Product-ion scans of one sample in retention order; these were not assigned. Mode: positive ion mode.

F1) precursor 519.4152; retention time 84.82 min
|mz|Rel. Int.|
|---|---|
|123.114|5|
|137.145|5|
|195.084|6|
|253.220|7|
|255.116|12|
|267.233|5|
|283.204|5|
|311.233|7|
|313.305|10|
|325.271|6|
|327.194|5|
|329.207|8|
|337.221|6|
|347.321|8|
|349.249|6|
|387.262|6|
|389.222|6|
|401.310|5|
|415.241|6|
|417.498|7|
|419.372|4|
|420.426|9|
|431.420|15|
|445.310|16|
|459.327|22|
|461.350|18|
|462.374|8|
|474.449|6|
|477.240|5|
|478.112|5|
|483.413|12|
|484.401|5|
|501.448|100|
|502.435|26|
|503.211|10|
|511.012|6|

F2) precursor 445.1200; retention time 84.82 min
|mz|Rel. Int.|
|---|---|
|100.112|24|
|101.116|8|
|103.075|8|
|123.042|19|
|137.057|13|
|147.066|6|
|149.045|51|
|167.055|7|
|181.083|14|
|183.063|13|
|184.984|7|
|195.028|5|
|195.099|23|
|197.077|8|
|197.114|6|
|211.909|4|
|221.969|4|
|225.041|8|
|237.147|11|
|239.126|6|
|253.139|17|
|255.120|18|
|269.136|5|
|313.162|25|
|324.988|8|
|329.157|13|
|340.202|6|
|341.017|61|
|342.998|6|
|359.028|100|
|363.747|5|
|426.461|4|
|438.307|5|

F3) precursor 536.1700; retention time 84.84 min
|mz|Rel. Int.|
|---|---|
|100.112|6|
|109.101|1|
|147.066|3|
|149.045|50|
|167.055|9|
|221.084|11|
|223.063|12|
|225.043|3|
|239.095|5|
|261.907|1|
|281.051|81|
|283.029|1|
|297.083|3|
|299.062|100|
|302.908|4|
|304.902|1|
|320.920|5|
|322.914|3|
|326.966|5|
|341.018|10|
|344.976|14|
|355.069|1|
|358.844|5|
|359.028|14|
|392.848|1|
|399.007|1|
|415.036|57|
|417.857|19|
|433.853|2|
|434.860|3|
|451.860|4|
|476.753|1|
|476.870|34|
|503.106|8|

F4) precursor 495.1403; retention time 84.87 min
|mz|Rel. Int.|
|---|---|
|100.112|2|
|217.018|2|
|259.065|100|
|327.079|5|
|383.141|20|
|439.203|36|

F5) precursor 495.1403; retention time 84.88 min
|mz|Rel. Int.|
|---|---|
|259.082|100|
|321.282|1|
|351.227|1|
|365.273|1|
|383.241|2|
|435.253|6|
|437.370|2|
|439.277|29|
|449.458|2|
|450.428|1|
|459.437|2|
|476.543|5|
|477.425|11|
|478.466|2|

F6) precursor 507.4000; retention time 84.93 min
|mz|Rel. Int.|
|---|---|
|195.237|2|
|224.979|3|
|251.236|2|
|253.059|3|
|255.232|2|
|271.254|3|
|319.279|3|
|321.340|3|
|325.203|4|
|335.307|4|
|363.349|2|
|367.420|3|
|375.319|3|
|377.327|6|
|387.339|2|
|389.354|3|
|391.394|4|
|393.388|2|
|403.337|4|
|419.270|8|
|422.381|3|
|433.379|5|
|445.457|6|
|447.310|22|
|448.482|7|
|449.339|14|
|450.044|23|
|451.276|3|
|460.236|2|
|461.369|12|
|462.451|67|
|463.361|4|
|471.473|14|
|475.411|5|
|489.418|100|
|490.459|14|

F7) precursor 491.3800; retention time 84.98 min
|mz|Rel. Int.|
|---|---|
|123.064|3|
|150.965|3|
|211.061|3|
|237.209|3|
|255.094|5|
|329.234|8|
|335.233|4|
|345.215|3|
|361.291|3|
|375.261|4|
|377.324|5|
|378.441|4|
|379.351|4|
|389.444|5|
|391.262|5|
|392.368|9|
|403.355|17|
|417.343|9|
|427.382|4|
|429.424|6|
|431.315|33|
|432.141|5|
|433.376|13|
|434.526|7|
|435.185|8|
|445.389|7|
|446.189|4|
|447.284|8|
|449.296|5|
|450.159|4|
|455.166|7|
|456.239|3|
|472.529|5|
|473.400|100|
|474.399|14|
|482.769|17|

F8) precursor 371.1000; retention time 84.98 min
|mz|Rel. Int.|
|---|---|
|106.086|2|
|116.968|14|
|118.983|1|
|149.045|2|
|159.015|3|
|161.030|1|
|184.856|1|
|192.897|2|
|195.036|100|
|252.955|2|
|266.999|2|
|268.949|8|
|285.009|10|
|295.001|2|
|310.997|10|
|329.007|11|
|353.043|4|
|355.070|11|

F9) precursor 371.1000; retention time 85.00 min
|mz|Rel. Int.|
|---|---|
|128.954|5|
|146.985|5|
|194.955|5|
|237.028|1|
|241.010|5|
|255.089|1|
|259.104|16|
|281.038|2|
|283.018|4|
|294.996|2|
|297.126|1|
|310.206|1|
|311.127|4|
|313.126|1|
|328.966|24|
|352.247|2|
|353.197|9|
|355.004|100|
|355.734|7|

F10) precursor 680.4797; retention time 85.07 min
|mz|Rel. Int.|
|---|---|
|323.399|3|
|423.375|2|
|434.473|3|
|451.402|3|
|475.330|2|
|476.308|2|
|487.136|3|
|520.404|3|
|521.436|3|
|549.390|3|
|550.473|2|
|559.554|2|
|562.039|2|
|563.480|4|
|566.503|2|
|567.439|2|
|568.407|4|
|576.127|2|
|581.592|4|
|593.529|2|
|605.347|4|
|606.400|6|
|608.597|3|
|617.729|5|
|620.437|8|
|621.567|4|
|622.570|9|
|623.495|4|
|624.435|26|
|627.141|8|
|635.545|3|
|638.533|2|
|644.524|5|
|645.476|9|
|662.527|100|
|663.621|31|

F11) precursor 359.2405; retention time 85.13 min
|mz|Rel. Int.|
|---|---|
|123.090|7|
|137.166|8|
|165.181|6|
|177.181|10|
|197.042|12|
|203.150|6|
|211.184|13|
|225.238|7|
|231.205|5|
|237.136|7|
|253.193|5|
|255.148|9|
|269.123|9|
|271.196|40|
|273.314|8|
|275.260|6|
|285.223|19|
|287.113|7|
|296.246|5|
|297.312|5|
|299.130|30|
|300.126|5|
|301.194|14|
|302.184|6|
|303.245|15|
|305.251|12|
|313.304|8|
|314.184|6|
|315.059|5|
|317.188|17|
|323.289|8|
|324.133|9|
|327.202|6|
|332.211|5|
|341.232|100|
|342.316|47|

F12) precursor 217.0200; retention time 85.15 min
|mz|Rel. Int.|
|---|---|
|73.080|2|
|103.133|2|
|109.118|6|
|111.049|7|
|114.930|5|
|119.107|4|
|123.043|6|
|131.084|2|
|133.126|3|
|140.012|2|
|143.045|3|
|148.861|5|
|155.055|21|
|157.142|75|
|157.911|15|
|159.053|5|
|161.057|4|
|171.072|4|
|173.112|69|
|174.132|9|
|175.041|29|
|176.003|64|
|177.169|1|
|181.020|4|
|183.090|3|
|185.117|17|
|187.221|3|
|189.098|16|
|198.188|2|
|199.090|100|
|200.074|19|

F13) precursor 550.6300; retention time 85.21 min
|mz|Rel. Int.|
|---|---|
|221.071|26|
|222.029|3|
|270.237|14|
|295.185|13|
|350.319|16|
|369.087|18|
|442.540|4|
|443.199|12|
|451.372|3|
|477.471|4|
|488.507|3|
|490.432|6|
|491.369|5|
|492.427|4|
|495.301|23|
|514.502|3|
|517.294|4|
|531.849|4|
|533.024|100|
|534.000|13|
|541.630|5|

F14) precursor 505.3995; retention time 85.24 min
|mz|Rel. Int.|
|---|---|
|123.014|5|
|166.916|5|
|193.061|3|
|223.262|5|
|225.064|3|
|237.159|5|
|265.226|5|
|271.113|4|
|285.189|7|
|287.234|3|
|311.181|3|
|315.286|3|
|348.264|3|
|385.390|7|
|394.375|5|
|402.221|3|
|403.425|4|
|404.350|3|
|405.273|3|
|409.836|4|
|411.245|3|
|420.326|7|
|424.086|4|
|429.347|6|
|431.408|15|
|445.340|34|
|446.487|9|
|447.184|20|
|457.699|3|
|459.227|6|
|460.438|12|
|461.391|7|
|469.432|6|
|487.455|100|
|488.360|16|
|497.104|17|

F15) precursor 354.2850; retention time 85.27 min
|mz|Rel. Int.|
|---|---|
|103.071|100|
|175.098|70|
|267.060|1|
|335.237|1|
|337.265|32|

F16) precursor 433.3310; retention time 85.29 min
|mz|Rel. Int.|
|---|---|
|85.093|27|
|99.050|15|
|123.074|2|
|127.052|54|
|137.075|1|
|141.051|61|
|148.928|19|
|151.012|1|
|167.077|1|
|208.950|5|
|210.871|6|
|239.013|3|
|275.059|98|
|275.980|2|
|289.108|100|
|293.112|25|
|307.180|27|
|318.975|9|
|319.886|1|
|320.896|57|
|321.903|4|
|322.909|38|
|323.999|3|
|345.225|3|
|358.882|2|
|373.217|4|
|375.316|3|
|387.221|1|
|388.429|2|
|389.271|2|
|391.235|1|
|397.033|2|
|398.129|2|
|399.251|1|
|415.241|26|
|416.247|6|

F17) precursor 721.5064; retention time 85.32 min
|mz|Rel. Int.|
|---|---|
|100.112|9|
|184.073|100|
|185.077|13|
|254.764|4|
|394.068|5|
|457.363|5|
|512.317|4|
|620.969|4|
|633.349|4|

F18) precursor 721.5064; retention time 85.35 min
|mz|Rel. Int.|
|---|---|
|184.088|35|
|309.298|9|
|413.134|11|
|417.263|9|
|419.352|10|
|445.476|9|
|463.345|16|
|485.420|14|
|517.273|16|
|518.267|8|
|531.484|13|
|533.361|12|
|537.591|12|
|563.401|9|
|575.463|17|
|589.362|14|
|591.508|22|
|595.407|9|
|597.586|11|
|604.796|16|
|605.612|8|
|623.653|12|
|633.592|34|
|645.487|9|
|647.600|11|
|661.559|64|
|663.671|15|
|664.605|10|
|675.751|12|
|676.573|13|
|677.577|11|
|685.637|11|
|686.753|9|
|702.870|24|
|703.632|100|
|704.696|17|

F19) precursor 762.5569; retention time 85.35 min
|mz|Rel. Int.|
|---|---|
|100.112|100|
|125.000|1|
|184.073|82|
|185.077|3|
|186.078|1|
|495.266|8|
|551.328|15|
|607.391|10|
|663.451|3|

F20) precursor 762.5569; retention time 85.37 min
|mz|Rel. Int.|
|---|---|
|183.965|16|
|506.278|2|
|507.270|1|
|551.456|1|
|577.559|2|
|607.399|7|
|621.525|2|
|663.417|100|
|664.139|5|
|688.554|1|
|702.719|2|
|704.588|1|
|717.921|1|
|727.024|1|
|744.679|8|
|745.768|3|

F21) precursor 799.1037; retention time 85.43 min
|mz|Rel. Int.|
|---|---|
|184.025|9|
|366.193|7|
|427.370|8|
|429.063|13|
|522.407|7|
|524.737|8|
|525.520|7|
|529.395|9|
|537.435|7|
|538.583|7|
|539.434|7|
|547.335|7|
|595.361|9|
|605.095|11|
|615.442|8|
|617.380|16|
|636.581|8|
|637.436|7|
|657.673|12|
|667.790|8|
|671.538|10|
|681.766|8|
|695.644|10|
|705.511|9|
|711.068|11|
|711.861|10|
|714.328|7|
|739.464|100|
|740.633|24|
|741.581|19|
|753.021|7|
|756.679|7|
|762.681|8|
|780.789|49|
|781.860|90|
|782.771|11|

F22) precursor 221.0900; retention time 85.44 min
|mz|Rel. Int.|
|---|---|
|90.952|2|
|102.952|3|
|104.968|7|
|116.968|6|
|118.984|71|
|132.999|4|
|136.994|1|
|160.927|2|
|161.031|47|
|161.133|1|
|179.041|16|
|179.105|1|
|203.179|1|
|221.088|100|

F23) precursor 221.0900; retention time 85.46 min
|mz|Rel. Int.|
|---|---|
|97.004|2|
|119.051|3|
|120.154|2|
|121.088|3|
|123.134|5|
|124.045|1|
|127.114|2|
|130.974|1|
|133.082|5|
|135.064|9|
|137.103|4|
|147.129|4|
|149.174|3|
|151.885|1|
|159.144|3|
|161.079|31|
|161.868|3|
|163.085|12|
|164.092|3|
|165.157|9|
|166.009|2|
|175.156|23|
|175.939|2|
|176.966|4|
|179.151|24|
|179.801|3|
|185.200|7|
|189.047|1|
|191.114|1|
|193.028|6|
|193.895|4|
|203.096|100|
|203.971|19|
|205.048|2|
|206.118|1|

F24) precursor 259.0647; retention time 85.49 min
|mz|Rel. Int.|
|---|---|
|59.068|3|
|85.087|3|
|95.996|5|
|99.126|4|
|115.085|7|
|117.001|3|
|118.128|4|
|123.140|8|
|143.092|3|
|145.126|3|
|147.044|8|
|151.153|13|
|157.009|13|
|161.012|3|
|165.043|6|
|172.070|3|
|173.121|5|
|181.024|4|
|185.176|23|
|189.184|5|
|199.191|31|
|201.177|9|
|203.137|19|
|213.238|7|
|214.208|3|
|215.155|11|
|216.246|11|
|217.095|67|
|223.224|10|
|225.176|6|
|227.260|5|
|231.224|26|
|240.292|4|
|241.121|100|
|242.191|25|
|242.912|6|

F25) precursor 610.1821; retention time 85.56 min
|mz|Rel. Int.|
|---|---|
|95.086|1|
|100.112|5|
|123.042|1|
|147.066|4|
|149.045|49|
|167.056|8|
|189.871|1|
|221.084|50|
|225.042|8|
|239.095|26|
|255.120|2|
|255.231|3|
|266.999|19|
|268.979|4|
|281.051|35|
|283.029|1|
|283.263|24|
|285.010|100|
|299.062|43|
|311.294|4|
|326.965|4|
|339.039|2|
|341.017|2|
|344.977|14|
|355.070|79|
|359.028|2|
|363.660|1|
|400.984|28|
|415.036|6|
|418.995|14|
|472.528|1|
|497.309|1|

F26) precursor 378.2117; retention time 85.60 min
|mz|Rel. Int.|
|---|---|
|97.120|21|
|99.085|18|
|100.096|22|
|101.081|9|
|113.122|16|
|115.080|15|
|123.074|17|
|125.049|6|
|142.046|5|
|157.043|5|
|169.118|6|
|183.129|12|
|184.146|6|
|185.191|6|
|193.164|7|
|231.269|6|
|232.191|5|
|248.209|13|
|265.144|7|
|287.200|6|
|290.169|6|
|301.118|13|
|315.282|14|
|317.250|6|
|318.222|25|
|319.296|18|
|320.274|17|
|321.331|11|
|327.402|5|
|335.971|18|
|342.363|7|
|343.163|12|
|359.370|19|
|360.260|100|
|361.218|72|
|362.220|7|

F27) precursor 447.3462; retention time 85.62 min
|mz|Rel. Int.|
|---|---|
|85.083|18|
|99.099|15|
|141.058|78|
|148.976|5|
|166.958|1|
|287.747|2|
|289.076|100|
|307.182|33|
|429.255|2|
|431.118|3|

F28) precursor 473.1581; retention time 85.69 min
|mz|Rel. Int.|
|---|---|
|100.112|4|
|103.075|13|
|104.079|3|
|116.968|17|
|123.042|6|
|130.847|2|
|135.819|2|
|137.057|3|
|181.083|3|
|193.083|3|
|195.036|100|
|209.077|6|
|211.093|3|
|222.003|2|
|237.083|37|
|255.119|7|
|255.766|3|
|267.120|10|
|281.138|4|
|281.163|2|
|296.940|3|
|325.163|7|
|341.157|4|
|358.710|3|
|361.157|14|
|362.359|2|
|399.199|3|
|417.219|17|

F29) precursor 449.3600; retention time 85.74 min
|mz|Rel. Int.|
|---|---|
|85.113|21|
|99.063|22|
|111.143|4|
|141.062|76|
|142.088|71|
|143.141|12|
|148.981|6|
|151.103|4|
|235.171|3|
|259.103|3|
|277.242|3|
|279.307|3|
|288.233|4|
|289.211|42|
|290.156|98|
|291.150|100|
|295.215|5|
|307.222|10|
|308.165|28|
|309.264|41|
|343.229|3|
|345.246|4|
|349.387|5|
|361.323|9|
|365.245|4|
|369.343|3|
|389.226|35|
|390.314|4|
|391.400|7|
|405.235|6|
|407.357|6|
|413.373|9|
|421.427|4|
|431.403|78|
|432.369|15|
|433.121|19|

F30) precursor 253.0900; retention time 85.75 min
|mz|Rel. Int.|
|---|---|
|95.086|2|
|100.112|6|
|107.086|1|
|108.927|55|
|109.101|3|
|111.081|1|
|116.968|6|
|121.101|2|
|123.080|3|
|123.117|3|
|126.937|13|
|132.963|18|
|137.096|1|
|149.133|3|
|150.955|1|
|150.974|4|
|151.112|1|
|168.984|100|
|177.128|2|
|179.068|3|
|193.002|2|
|193.020|2|
|193.123|2|
|193.159|1|
|195.036|7|
|195.100|4|
|197.117|2|
|210.150|1|
|211.031|22|
|211.153|3|
|217.158|2|
|217.195|1|
|235.130|2|
|235.147|2|
|235.168|4|
|235.203|2|

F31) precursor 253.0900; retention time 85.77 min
|mz|Rel. Int.|
|---|---|
|111.081|3|
|113.131|1|
|123.044|3|
|137.115|2|
|139.123|2|
|151.163|3|
|153.011|2|
|165.146|3|
|169.021|8|
|175.081|2|
|177.077|2|
|179.127|4|
|181.232|2|
|183.185|2|
|189.168|2|
|193.055|16|
|195.065|18|
|196.112|3|
|197.192|4|
|207.196|7|
|211.045|100|
|217.152|8|
|225.273|3|
|235.182|56|
|236.126|4|

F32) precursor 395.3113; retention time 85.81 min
|mz|Rel. Int.|
|---|---|
|109.119|8|
|111.145|7|
|123.071|12|
|125.097|6|
|137.090|8|
|139.096|4|
|151.144|18|
|165.139|8|
|179.080|11|
|191.225|5|
|193.138|7|
|207.223|4|
|209.092|4|
|221.161|3|
|223.105|5|
|233.207|7|
|235.165|6|
|265.132|5|
|267.219|5|
|277.200|3|
|283.113|4|
|293.246|5|
|307.234|9|
|317.306|4|
|319.191|6|
|321.333|5|
|335.203|26|
|337.144|16|
|351.352|7|
|352.770|3|
|353.400|4|
|359.347|20|
|363.316|3|
|365.264|3|
|377.279|100|
|378.357|13|

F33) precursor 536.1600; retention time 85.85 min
|mz|Rel. Int.|
|---|---|
|100.112|5|
|147.066|4|
|149.045|53|
|167.055|10|
|221.084|13|
|223.063|11|
|225.043|3|
|239.094|6|
|281.051|86|
|297.082|3|
|299.062|100|
|302.908|4|
|304.905|2|
|320.920|6|
|322.915|3|
|326.965|6|
|341.018|10|
|344.976|15|
|355.069|2|
|358.845|5|
|359.028|18|
|392.849|1|
|399.009|1|
|415.037|61|
|417.857|23|
|433.853|3|
|434.860|4|
|451.862|4|
|476.761|2|
|476.870|39|
|477.874|1|
|494.881|1|
|503.106|7|

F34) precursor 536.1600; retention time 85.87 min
|mz|Rel. Int.|
|---|---|
|281.032|22|
|299.071|1|
|417.897|1|
|475.681|1|
|476.314|2|
|477.004|2|
|478.208|1|
|503.103|32|
|517.554|4|
|519.073|100|
|519.797|4|

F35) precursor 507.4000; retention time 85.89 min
|mz|Rel. Int.|
|---|---|
|195.082|4|
|251.064|3|
|270.918|3|
|319.301|3|
|325.190|3|
|333.292|3|
|335.351|3|
|347.365|3|
|348.276|3|
|375.127|3|
|377.224|6|
|389.372|5|
|391.299|3|
|393.390|5|
|403.240|3|
|419.365|6|
|420.372|3|
|425.086|3|
|431.461|4|
|433.404|9|
|443.489|4|
|445.462|6|
|447.313|26|
|448.316|8|
|449.442|20|
|450.057|21|
|453.467|3|
|461.264|20|
|462.374|70|
|463.313|3|
|471.494|10|
|472.349|4|
|479.511|3|
|489.392|100|
|490.433|14|
|498.555|3|

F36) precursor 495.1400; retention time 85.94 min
|mz|Rel. Int.|
|---|---|
|100.112|1|
|217.018|1|
|259.065|100|
|383.140|8|
|439.203|22|

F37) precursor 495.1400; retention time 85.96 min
|mz|Rel. Int.|
|---|---|
|259.063|100|
|307.365|1|
|383.145|1|
|407.361|2|
|421.451|1|
|435.223|6|
|437.383|2|
|439.234|25|
|449.422|1|
|450.452|2|
|459.426|1|
|476.480|4|
|477.409|9|
|478.374|1|

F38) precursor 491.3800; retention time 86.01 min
|mz|Rel. Int.|
|---|---|
|123.099|4|
|211.047|5|
|255.227|3|
|267.307|5|
|271.234|3|
|275.235|4|
|289.258|4|
|329.233|6|
|333.259|4|
|337.201|5|
|345.271|6|
|349.217|4|
|361.258|6|
|375.342|4|
|389.360|3|
|391.343|7|
|392.346|10|
|403.233|22|
|407.449|3|
|415.181|5|
|417.414|10|
|427.501|4|
|431.356|33|
|432.144|6|
|433.364|14|
|434.926|12|
|436.239|4|
|445.473|4|
|446.317|6|
|447.373|4|
|455.287|12|
|472.685|5|
|473.517|100|
|474.343|20|
|475.384|4|
|482.761|5|

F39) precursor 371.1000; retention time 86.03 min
|mz|Rel. Int.|
|---|---|
|106.086|2|
|116.968|14|
|118.984|2|
|149.045|2|
|159.015|3|
|161.031|2|
|192.898|2|
|195.036|100|
|237.083|1|
|252.955|2|
|266.999|2|
|268.950|8|
|285.010|12|
|295.002|2|
|310.997|10|
|329.007|11|
|353.044|4|
|355.070|13|

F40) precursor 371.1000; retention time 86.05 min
|mz|Rel. Int.|
|---|---|
|128.985|4|
|146.990|4|
|194.986|4|
|241.060|4|
|255.144|2|
|259.171|12|
|268.287|2|
|283.037|3|
|294.971|2|
|311.036|2|
|313.134|1|
|328.984|19|
|352.385|2|
|353.171|6|
|355.043|100|
|355.835|5|

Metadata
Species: Mus musculus
MS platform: LTQ Orbitrap Velos
Preparation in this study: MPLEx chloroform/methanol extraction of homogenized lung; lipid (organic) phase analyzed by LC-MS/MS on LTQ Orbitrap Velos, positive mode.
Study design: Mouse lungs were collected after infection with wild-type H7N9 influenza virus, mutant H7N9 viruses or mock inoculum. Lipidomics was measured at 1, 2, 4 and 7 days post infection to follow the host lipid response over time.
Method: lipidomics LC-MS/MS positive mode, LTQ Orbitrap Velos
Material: lung
Time: 1 days
Project: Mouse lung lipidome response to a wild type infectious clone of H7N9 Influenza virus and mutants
